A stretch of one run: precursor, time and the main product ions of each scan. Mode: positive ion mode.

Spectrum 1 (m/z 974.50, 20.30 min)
507.367 | 7778 / 796.524 | 10000 / 821.525 | 7163 / 951.653 | 7671 / 952.589 | 6738 / 953.601 | 7412 / 955.495 | 7686 / 955.621 | 7061 / 956.677 | 6440 / 963.463 | 7749 / 963.582 | 7109 / 964.556 | 9653 / 966.683 | 8755 / 967.681 | 7734

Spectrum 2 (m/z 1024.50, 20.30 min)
547.216 | 7148 / 577.390 | 7314 / 796.538 | 9214 / 797.533 | 8032 / 1000.618 | 8325 / 1003.568 | 6431 / 1007.517 | 10000 / 1010.719 | 9404 / 1011.648 | 7114 / 1014.447 | 6450 / 1015.633 | 9771 / 1017.666 | 6460 / 1020.517 | 6484 / 1022.514 | 6475

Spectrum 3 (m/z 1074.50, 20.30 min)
619.487 | 4578 / 796.527 | 10000 / 844.485 | 4233 / 1051.536 | 3889 / 1053.567 | 3713 / 1053.647 | 4092 / 1055.806 | 5352 / 1061.544 | 4517 / 1063.674 | 6792 / 1067.677 | 4109 / 1068.625 | 4534 / 1069.334 | 4114 / 1070.646 | 3926 / 1070.997 | 6172

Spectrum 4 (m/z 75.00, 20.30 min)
50.016 | 217 / 51.023 | 487 / 53.003 | 1357 / 53.038 | 359 / 55.055 | 412 / 57.034 | 302 / 58.065 | 253 / 59.050 | 10000 / 60.048 | 1130 / 61.033 | 722 / 69.047 | 1027 / 70.065 | 516 / 71.069 | 310

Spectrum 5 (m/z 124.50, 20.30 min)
55.054 | 1426 / 58.065 | 3088 / 59.049 | 7144 / 59.072 | 2325 / 65.039 | 3750 / 73.064 | 2191 / 77.037 | 1542 / 79.056 | 1558 / 91.053 | 1757 / 114.089 | 1599 / 115.059 | 1189 / 118.087 | 10000 / 119.085 | 1616 / 121.028 | 3530

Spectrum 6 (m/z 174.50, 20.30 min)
73.063 | 1290 / 93.066 | 1216 / 102.092 | 1301 / 117.060 | 1511 / 130.064 | 1405 / 133.065 | 1259 / 135.045 | 2275 / 149.023 | 6592 / 150.027 | 1721 / 155.085 | 1320 / 158.095 | 1536 / 158.152 | 10000 / 159.156 | 1626 / 163.119 | 1709

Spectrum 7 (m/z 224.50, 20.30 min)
77.038 | 1602 / 95.085 | 1844 / 119.085 | 1820 / 133.103 | 1897 / 145.102 | 1584 / 149.023 | 10000 / 159.065 | 2131 / 177.056 | 1687 / 205.158 | 8213 / 206.164 | 2158 / 214.092 | 1852 / 217.108 | 2350 / 219.178 | 2090 / 220.182 | 3206

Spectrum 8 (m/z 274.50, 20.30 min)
57.070 | 382 / 81.070 | 260 / 95.085 | 354 / 121.028 | 379 / 149.024 | 10000 / 150.027 | 1260 / 205.085 | 589 / 219.210 | 270 / 237.226 | 267 / 256.301 | 472 / 263.236 | 261 / 269.246 | 335 / 270.281 | 1597 / 271.280 | 498

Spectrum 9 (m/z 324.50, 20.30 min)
88.075 | 2507 / 106.085 | 7891 / 147.080 | 2952 / 269.247 | 3628 / 281.247 | 10000 / 282.248 | 2905 / 283.262 | 7246 / 301.138 | 3157 / 304.302 | 5137 / 309.243 | 2986 / 311.239 | 2942 / 317.114 | 4231 / 319.302 | 2922 / 321.240 | 3647

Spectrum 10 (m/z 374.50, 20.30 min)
133.096 | 3000 / 149.022 | 10000 / 195.123 | 3735 / 199.923 | 3464 / 319.271 | 3525 / 341.258 | 2900 / 343.262 | 3997 / 355.076 | 2966 / 357.273 | 6099 / 360.365 | 2849 / 361.284 | 3203 / 363.301 | 7422 / 366.295 | 9624 / 367.300 | 4912

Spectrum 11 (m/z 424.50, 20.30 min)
239.149 | 10000 / 357.279 | 4961 / 375.303 | 4539 / 385.314 | 7607 / 387.327 | 4758 / 389.340 | 4958 / 391.317 | 6553 / 403.334 | 9829 / 404.336 | 4827 / 405.337 | 4753 / 411.319 | 5562 / 413.342 | 9346 / 415.283 | 5098 / 421.336 | 9487

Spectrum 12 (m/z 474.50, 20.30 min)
283.175 | 4026 / 411.324 | 4788 / 413.338 | 3679 / 429.336 | 7119 / 431.346 | 4368 / 445.116 | 3281 / 447.349 | 10000 / 449.361 | 4160 / 461.321 | 3621 / 463.339 | 4697 / 465.357 | 7866 / 466.348 | 4170 / 467.363 | 3992 / 468.383 | 3850

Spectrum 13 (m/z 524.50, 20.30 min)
281.050 | 3010 / 487.295 | 3455 / 501.297 | 3989 / 503.312 | 10000 / 504.315 | 4902 / 505.326 | 6426 / 506.338 | 3008 / 507.358 | 6113 / 508.373 | 4419 / 510.390 | 7158 / 511.392 | 2534 / 512.411 | 4099 / 519.307 | 3071 / 521.415 | 4453

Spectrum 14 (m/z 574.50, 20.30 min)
279.231 | 5112 / 403.146 | 2656 / 496.422 | 3210 / 517.351 | 2998 / 521.418 | 2764 / 551.385 | 3220 / 556.438 | 3315 / 557.446 | 4304 / 559.470 | 10000 / 560.470 | 4417 / 561.388 | 2996 / 561.481 | 5156 / 562.486 | 2484 / 571.343 | 2979

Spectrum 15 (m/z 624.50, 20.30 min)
355.068 | 3369 / 540.444 | 4250 / 605.399 | 3821 / 609.451 | 3713 / 610.175 | 5586 / 611.184 | 3130 / 612.177 | 3157 / 615.437 | 6211 / 616.436 | 3298 / 617.454 | 6235 / 618.448 | 3223 / 619.487 | 10000 / 620.485 | 4775 / 621.385 | 3147

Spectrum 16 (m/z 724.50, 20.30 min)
184.074 | 10000 / 702.533 | 2622 / 703.568 | 3914 / 705.572 | 2178 / 709.445 | 8247 / 710.445 | 4880 / 711.478 | 6772 / 712.486 | 3455 / 713.458 | 3689 / 714.492 | 2031 / 716.495 | 2142 / 717.499 | 1552 / 722.520 | 4949 / 724.504 | 2610

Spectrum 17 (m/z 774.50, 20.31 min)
184.072 | 4202 / 185.075 | 657 / 737.445 | 511 / 753.469 | 469 / 754.479 | 228 / 756.550 | 780 / 757.575 | 670 / 758.569 | 10000 / 759.572 | 5610 / 760.583 | 4392 / 761.588 | 1959 / 762.586 | 538 / 772.562 | 316

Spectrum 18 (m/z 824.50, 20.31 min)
184.073 | 6909 / 804.555 | 3010 / 805.558 | 1982 / 806.570 | 10000 / 807.572 | 4685 / 808.585 | 8647 / 809.589 | 6006 / 810.599 | 7310 / 811.614 | 5586 / 812.615 | 3267 / 813.620 | 2006 / 820.525 | 9492 / 821.530 | 5566 / 822.520 | 2908

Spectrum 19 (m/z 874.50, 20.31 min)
627.539 | 6421 / 796.528 | 8223 / 851.561 | 6670 / 854.597 | 8506 / 855.536 | 10000 / 856.544 | 5840 / 858.506 | 6348 / 859.495 | 6841 / 862.544 | 5698 / 863.589 | 5693 / 864.522 | 6206 / 867.551 | 5859 / 871.571 | 6890 / 872.535 | 9624

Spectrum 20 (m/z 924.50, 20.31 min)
627.526 | 10000 / 796.526 | 4880 / 900.575 | 4387 / 902.512 | 3767 / 905.463 | 5811 / 906.517 | 4409 / 906.674 | 5049 / 907.508 | 3931 / 911.423 | 3457 / 913.598 | 5054 / 914.582 | 3640 / 917.572 | 3484 / 918.564 | 4409 / 922.665 | 4287

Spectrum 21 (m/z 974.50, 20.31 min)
488.310 | 5518 / 489.353 | 5054 / 503.332 | 4497 / 525.267 | 6543 / 820.531 | 7798 / 821.520 | 4495 / 957.571 | 7520 / 963.575 | 7964 / 964.470 | 8398 / 965.480 | 10000 / 966.700 | 6431 / 967.698 | 6895 / 969.580 | 4421 / 971.565 | 4663

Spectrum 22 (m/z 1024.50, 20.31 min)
545.329 | 4023 / 547.334 | 3618 / 548.333 | 3762 / 563.206 | 3672 / 577.405 | 4148 / 593.443 | 4050 / 796.518 | 4709 / 820.527 | 3228 / 1007.392 | 3376 / 1007.685 | 3750 / 1009.593 | 3379 / 1011.573 | 10000 / 1011.717 | 4534 / 1013.110 | 3384

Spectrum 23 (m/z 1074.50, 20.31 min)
575.261 | 10000 / 619.490 | 6997 / 796.535 | 7666 / 820.535 | 8965 / 1051.630 | 7773 / 1059.670 | 7427 / 1064.762 | 7427 / 1066.694 | 6118 / 1067.663 | 6763 / 1068.521 | 9521 / 1068.787 | 8120 / 1069.593 | 8501 / 1071.351 | 8193 / 1071.786 | 6479

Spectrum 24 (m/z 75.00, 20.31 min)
51.022 | 253 / 53.001 | 1157 / 53.039 | 579 / 56.049 | 287 / 58.064 | 337 / 59.048 | 10000 / 60.049 | 975 / 61.031 | 1289 / 65.038 | 499 / 68.049 | 266 / 69.043 | 1538 / 70.065 | 941 / 72.042 | 398 / 72.079 | 226

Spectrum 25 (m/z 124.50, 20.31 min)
58.065 | 3352 / 59.048 | 8848 / 59.072 | 1627 / 65.038 | 4604 / 72.078 | 1256 / 73.063 | 1393 / 77.038 | 2340 / 79.054 | 1582 / 108.075 | 1741 / 109.010 | 1702 / 111.080 | 1343 / 118.084 | 10000 / 121.027 | 3210 / 122.094 | 1908

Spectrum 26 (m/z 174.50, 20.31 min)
57.070 | 1214 / 59.049 | 1187 / 91.055 | 1185 / 102.090 | 1406 / 105.069 | 1182 / 132.082 | 1564 / 133.066 | 1292 / 135.047 | 2111 / 149.022 | 5264 / 152.142 | 1265 / 158.098 | 2007 / 158.154 | 10000 / 162.113 | 2037 / 163.123 | 1930

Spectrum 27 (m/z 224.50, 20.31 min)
77.039 | 1687 / 91.054 | 1663 / 93.070 | 1755 / 119.086 | 1517 / 135.117 | 1760 / 145.101 | 2251 / 149.025 | 10000 / 159.067 | 2292 / 173.084 | 1722 / 177.058 | 1512 / 205.161 | 6865 / 217.111 | 3010 / 219.179 | 1644 / 220.183 | 3035

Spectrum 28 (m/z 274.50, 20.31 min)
57.070 | 518 / 121.029 | 447 / 121.101 | 299 / 135.115 | 309 / 149.023 | 10000 / 150.026 | 1638 / 205.085 | 768 / 219.208 | 469 / 237.219 | 365 / 256.301 | 880 / 263.237 | 339 / 269.246 | 472 / 270.278 | 2411 / 271.283 | 505

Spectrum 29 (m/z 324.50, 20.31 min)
81.069 | 2754 / 88.076 | 3616 / 106.086 | 6670 / 147.079 | 3821 / 269.247 | 4729 / 281.247 | 10000 / 282.250 | 3691 / 283.263 | 5811 / 301.143 | 3477 / 304.293 | 5190 / 309.238 | 4412 / 317.115 | 3401 / 319.296 | 3240 / 321.236 | 3035

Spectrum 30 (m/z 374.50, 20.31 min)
149.022 | 8740 / 195.123 | 6006 / 319.261 | 3723 / 331.266 | 3240 / 333.276 | 8252 / 349.272 | 3259 / 351.932 | 3354 / 355.255 | 5796 / 357.280 | 5557 / 360.358 | 3313 / 361.274 | 4084 / 363.302 | 6445 / 366.293 | 10000 / 367.298 | 3770

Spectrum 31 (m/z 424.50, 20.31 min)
133.089 | 4937 / 239.147 | 7847 / 357.283 | 5293 / 375.291 | 6157 / 385.305 | 5703 / 387.323 | 4446 / 389.342 | 5830 / 391.320 | 6904 / 393.309 | 4661 / 403.330 | 10000 / 405.344 | 4294 / 407.339 | 4128 / 413.342 | 8267 / 421.331 | 6860

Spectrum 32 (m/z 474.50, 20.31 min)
283.174 | 4165 / 403.335 | 3813 / 411.322 | 4414 / 429.335 | 7715 / 431.350 | 4827 / 447.345 | 10000 / 448.348 | 4426 / 449.353 | 4758 / 461.323 | 4551 / 463.339 | 4602 / 465.357 | 8442 / 466.347 | 5068 / 467.366 | 3972 / 468.381 | 4905

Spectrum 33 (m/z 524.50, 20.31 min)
281.049 | 2874 / 487.295 | 3313 / 501.298 | 3574 / 503.312 | 10000 / 504.317 | 4563 / 505.324 | 6592 / 506.331 | 2932 / 507.359 | 5234 / 508.370 | 4265 / 509.374 | 2795 / 510.386 | 6265 / 512.412 | 3347 / 521.320 | 2759 / 521.414 | 3833

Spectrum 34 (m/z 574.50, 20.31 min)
279.231 | 6279 / 403.144 | 3442 / 496.419 | 2515 / 517.359 | 2908 / 521.424 | 2302 / 551.365 | 4390 / 556.438 | 3855 / 557.449 | 3625 / 559.471 | 10000 / 560.474 | 4500 / 561.482 | 5049 / 562.491 | 2581 / 563.356 | 4883 / 571.340 | 4709

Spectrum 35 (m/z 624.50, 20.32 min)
355.068 | 2834 / 540.449 | 3201 / 600.458 | 2476 / 609.458 | 3499 / 610.184 | 5469 / 611.184 | 3286 / 612.177 | 2393 / 615.439 | 6831 / 616.441 | 2426 / 617.450 | 5430 / 619.488 | 10000 / 620.487 | 5752 / 621.391 | 2163 / 621.484 | 2167

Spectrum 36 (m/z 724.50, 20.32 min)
184.074 | 10000 / 702.538 | 2878 / 703.549 | 3740 / 709.450 | 7324 / 710.449 | 2600 / 711.483 | 7524 / 712.487 | 3909 / 713.427 | 2327 / 714.525 | 1383 / 715.527 | 1486 / 716.500 | 1527 / 717.561 | 1591 / 718.549 | 1672 / 722.529 | 5938

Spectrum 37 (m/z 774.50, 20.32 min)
184.072 | 3735 / 185.076 | 682 / 737.447 | 418 / 753.470 | 300 / 756.548 | 881 / 757.556 | 445 / 758.564 | 10000 / 759.571 | 5664 / 760.576 | 4609 / 761.584 | 1866 / 762.586 | 530 / 767.501 | 267 / 768.559 | 343 / 770.558 | 347

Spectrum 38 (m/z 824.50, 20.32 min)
184.072 | 7056 / 804.544 | 3562 / 805.534 | 2161 / 806.564 | 9844 / 807.574 | 6191 / 808.578 | 10000 / 809.585 | 4954 / 810.596 | 7485 / 811.620 | 5249 / 812.598 | 2507 / 813.608 | 1558 / 820.519 | 9678 / 821.521 | 4709 / 822.518 | 2988

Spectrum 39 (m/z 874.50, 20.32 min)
737.478 | 8135 / 796.524 | 6089 / 850.549 | 5254 / 850.591 | 8403 / 851.608 | 5229 / 852.544 | 5220 / 856.536 | 10000 / 857.555 | 5967 / 858.566 | 6479 / 859.515 | 6162 / 861.488 | 5977 / 867.504 | 4951 / 870.462 | 6030 / 872.523 | 5659

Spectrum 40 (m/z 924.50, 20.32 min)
505.326 | 3699 / 627.533 | 10000 / 628.533 | 4480 / 711.470 | 4248 / 796.525 | 3643 / 904.570 | 6416 / 905.503 | 5093 / 906.668 | 5752 / 910.542 | 3640 / 911.558 | 4165 / 912.626 | 3904 / 913.582 | 3503 / 917.543 | 3372 / 922.656 | 6489

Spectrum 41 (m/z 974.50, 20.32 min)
487.333 | 6616 / 503.302 | 7026 / 507.363 | 8501 / 525.284 | 7905 / 563.240 | 7651 / 796.536 | 9419 / 953.487 | 7539 / 954.642 | 7563 / 957.571 | 6538 / 958.138 | 8594 / 959.640 | 6846 / 965.466 | 10000 / 966.705 | 6597 / 971.626 | 6201

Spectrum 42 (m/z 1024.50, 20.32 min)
487.334 | 6060 / 525.252 | 4578 / 545.315 | 9170 / 573.368 | 6353 / 797.534 | 7549 / 1002.911 | 6621 / 1006.366 | 7148 / 1007.581 | 10000 / 1008.105 | 5264 / 1008.330 | 4739 / 1016.683 | 5596 / 1017.737 | 4231 / 1019.574 | 6909 / 1021.624 | 4241

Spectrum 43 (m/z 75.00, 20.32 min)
51.025 | 634 / 53.002 | 1316 / 53.036 | 401 / 55.052 | 386 / 58.030 | 358 / 58.064 | 361 / 58.869 | 472 / 59.049 | 10000 / 60.049 | 939 / 60.080 | 758 / 61.030 | 955 / 65.037 | 741 / 69.044 | 1315 / 70.062 | 925

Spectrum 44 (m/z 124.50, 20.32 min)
58.064 | 7183 / 59.048 | 8408 / 59.071 | 1588 / 65.038 | 4749 / 72.081 | 1131 / 73.064 | 2812 / 77.037 | 1288 / 91.054 | 1433 / 93.041 | 1984 / 107.073 | 1819 / 117.061 | 1216 / 118.086 | 10000 / 121.029 | 3171 / 122.095 | 2067

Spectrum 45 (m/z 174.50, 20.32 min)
102.092 | 1826 / 107.054 | 1217 / 117.070 | 1737 / 134.055 | 1362 / 135.045 | 1989 / 135.106 | 1666 / 149.025 | 7305 / 149.105 | 1279 / 158.156 | 10000 / 159.159 | 1376 / 162.115 | 1902 / 163.041 | 1467 / 170.098 | 1833 / 171.114 | 1279

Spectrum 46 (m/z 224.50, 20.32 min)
77.039 | 1444 / 129.069 | 1115 / 141.003 | 1534 / 145.103 | 1440 / 149.025 | 10000 / 159.065 | 2566 / 177.059 | 1881 / 177.130 | 1141 / 205.160 | 5679 / 206.167 | 1687 / 207.174 | 1205 / 217.109 | 1586 / 219.179 | 1171 / 220.185 | 2345

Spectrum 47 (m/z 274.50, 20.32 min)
57.070 | 446 / 67.055 | 227 / 81.071 | 280 / 95.087 | 265 / 121.029 | 302 / 149.023 | 10000 / 150.026 | 1047 / 205.084 | 698 / 219.210 | 370 / 237.220 | 295 / 256.297 | 649 / 269.246 | 387 / 270.277 | 1422

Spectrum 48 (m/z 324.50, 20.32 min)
88.076 | 2866 / 95.085 | 3745 / 106.088 | 6841 / 147.080 | 3430 / 263.240 | 3496 / 269.249 | 4939 / 279.231 | 3042 / 281.248 | 10000 / 283.260 | 5195 / 299.248 | 3655 / 301.138 | 5620 / 304.303 | 3835 / 317.116 | 5835 / 321.242 | 3733

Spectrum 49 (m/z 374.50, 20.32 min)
149.023 | 9180 / 195.123 | 5542 / 333.285 | 4910 / 347.292 | 3582 / 355.253 | 3369 / 357.282 | 7422 / 358.288 | 2937 / 360.365 | 3730 / 361.278 | 4583 / 363.313 | 2954 / 366.294 | 10000 / 367.286 | 5947 / 368.314 | 3506 / 371.230 | 2654

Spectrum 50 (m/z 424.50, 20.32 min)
133.088 | 5117 / 239.151 | 8794 / 357.280 | 5396 / 363.327 | 4414 / 375.291 | 4392 / 385.311 | 4712 / 391.311 | 6968 / 393.314 | 4211 / 403.332 | 10000 / 405.338 | 5713 / 407.333 | 4802 / 411.329 | 4695 / 413.337 | 6709 / 421.330 | 7915

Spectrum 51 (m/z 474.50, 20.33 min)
283.175 | 3518 / 389.342 | 3923 / 411.323 | 4805 / 413.338 | 3408 / 429.334 | 7568 / 431.349 | 4856 / 447.346 | 10000 / 448.351 | 4102 / 449.358 | 4436 / 461.317 | 3955 / 463.344 | 4917 / 465.355 | 7866 / 467.371 | 5303 / 468.382 | 4580

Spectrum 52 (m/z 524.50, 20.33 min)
281.050 | 3064 / 487.296 | 3262 / 501.294 | 3679 / 503.313 | 10000 / 504.316 | 4482 / 505.327 | 6143 / 506.334 | 2727 / 507.360 | 5625 / 508.370 | 4468 / 509.385 | 2571 / 510.390 | 6138 / 512.406 | 2917 / 517.378 | 3008 / 521.417 | 3362

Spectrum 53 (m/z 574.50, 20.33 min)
279.232 | 7285 / 403.144 | 3733 / 496.420 | 4070 / 517.371 | 4551 / 521.418 | 3882 / 551.378 | 4490 / 553.391 | 3640 / 556.443 | 3669 / 557.447 | 4238 / 559.472 | 10000 / 560.471 | 4705 / 561.483 | 7500 / 563.335 | 3074 / 571.339 | 3408

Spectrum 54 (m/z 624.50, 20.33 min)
355.071 | 2856 / 540.445 | 3062 / 601.467 | 2238 / 605.390 | 2517 / 607.435 | 2820 / 609.453 | 3708 / 610.183 | 4106 / 611.181 | 2874 / 615.438 | 5894 / 616.440 | 2976 / 617.456 | 4673 / 619.488 | 10000 / 620.488 | 6333 / 621.406 | 3225

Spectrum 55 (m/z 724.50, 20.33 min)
184.073 | 10000 / 628.508 | 2145 / 702.534 | 2241 / 703.560 | 4207 / 704.566 | 1313 / 705.403 | 1729 / 705.587 | 1416 / 709.443 | 8457 / 710.445 | 2747 / 711.478 | 7676 / 712.471 | 2766 / 713.504 | 1425 / 722.521 | 5493 / 724.498 | 1733

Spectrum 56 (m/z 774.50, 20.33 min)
184.072 | 3723 / 185.075 | 686 / 737.447 | 575 / 738.463 | 251 / 753.467 | 363 / 756.548 | 760 / 757.556 | 548 / 758.566 | 10000 / 759.570 | 5742 / 760.578 | 4614 / 761.585 | 2054 / 762.587 | 540 / 767.524 | 342 / 770.555 | 628

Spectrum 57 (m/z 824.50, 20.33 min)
184.072 | 6357 / 761.452 | 1510 / 804.543 | 3652 / 805.545 | 1858 / 806.560 | 9233 / 807.565 | 4209 / 808.579 | 9951 / 809.581 | 4861 / 810.596 | 7402 / 811.628 | 5757 / 812.615 | 3662 / 820.524 | 10000 / 821.526 | 5513 / 822.518 | 3320

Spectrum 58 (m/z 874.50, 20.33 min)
627.534 | 8096 / 796.523 | 7144 / 798.526 | 5415 / 850.572 | 10000 / 854.551 | 7661 / 855.547 | 5454 / 856.569 | 5635 / 857.569 | 5610 / 860.601 | 5181 / 861.512 | 6670 / 865.533 | 7832 / 866.556 | 4736 / 869.552 | 5361 / 870.575 | 7144

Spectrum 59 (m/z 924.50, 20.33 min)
627.538 | 10000 / 628.526 | 4624 / 629.552 | 4241 / 900.580 | 5073 / 901.562 | 5225 / 902.531 | 4622 / 903.490 | 4600 / 906.243 | 6138 / 906.639 | 3853 / 907.649 | 3704 / 908.259 | 3994 / 919.552 | 4495 / 921.484 | 4175 / 922.548 | 4011

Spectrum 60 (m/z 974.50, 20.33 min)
503.312 | 9590 / 525.306 | 6660 / 547.340 | 8682 / 620.479 | 6880 / 798.528 | 7852 / 951.602 | 10000 / 952.520 | 7500 / 952.611 | 7812 / 953.624 | 9639 / 961.609 | 8564 / 963.495 | 8286 / 963.635 | 8975 / 966.631 | 8970 / 972.587 | 9331

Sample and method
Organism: Homo sapiens
MS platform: TripleTOF 5600+
Study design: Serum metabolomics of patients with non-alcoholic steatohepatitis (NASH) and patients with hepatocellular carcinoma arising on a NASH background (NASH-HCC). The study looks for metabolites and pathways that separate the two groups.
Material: serum
Method: SWATH positive mode
Clinical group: NASH without carcinoma
Dataset: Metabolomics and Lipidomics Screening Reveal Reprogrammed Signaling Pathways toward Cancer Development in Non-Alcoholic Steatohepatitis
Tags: NASH, HCC, Cancer, Metabolomics
